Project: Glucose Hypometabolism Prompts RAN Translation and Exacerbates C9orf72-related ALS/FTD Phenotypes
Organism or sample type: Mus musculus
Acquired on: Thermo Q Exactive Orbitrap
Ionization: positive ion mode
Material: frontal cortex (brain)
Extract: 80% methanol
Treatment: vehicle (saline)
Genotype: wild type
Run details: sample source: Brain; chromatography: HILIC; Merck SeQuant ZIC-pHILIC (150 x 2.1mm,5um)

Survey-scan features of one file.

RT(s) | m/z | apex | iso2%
783 | 623.954 | 2.3e4 | -
785 | 727.120 | 1.8e5 | -
785 | 189.152 | 9.0e4 | -
785 | 144.138 | 7.0e4 | -
785 | 248.169 | 5.6e4 | -
785 | 405.160 | 5.1e4 | -
785 | 506.004 | 4.7e4 | -
785 | 431.175 | 4.3e4 | -
785 | 749.102 | 3.8e4 | -
785 | 462.040 | 3.6e4 | -
785 | 298.186 | 3.5e4 | -
785 | 329.073 | 3.4e4 | -
785 | 215.094 | 3.1e4 | -
786 | 189.168 | 8.6e4 | -
786 | 442.041 | 6.2e4 | -
786 | 162.112 | 3.0e4 | -
786 | 408.027 | 2.9e4 | -
786 | 195.087 | 2.8e4 | -
786 | 235.117 | 2.5e4 | -
786 | 200.127 | 2.2e4 | -
787 | 212.105 | 5.4e4 | -
787 | 127.038 | 3.8e4 | -
787 | 422.104 | 2.9e4 | -
787 | 257.098 | 2.9e4 | -
787 | 709.932 | 2.8e4 | -
787 | 401.246 | 2.2e4 | -
787 | 232.117 | 2.2e4 | -
788 | 194.117 | 2.1e5 | -
788 | 190.156 | 8.9e4 | -
788 | 519.177 | 7.2e4 | -
788 | 228.195 | 7.1e4 | -
788 | 212.084 | 6.5e4 | -
788 | 291.117 | 6.1e4 | -
788 | 262.050 | 5.2e4 | -
788 | 217.106 | 4.4e4 | -
788 | 366.095 | 3.5e4 | -
788 | 311.089 | 3.5e4 | -
788 | 205.154 | 3.5e4 | -
788 | 174.112 | 3.0e4 | -
788 | 131.089 | 2.7e4 | -
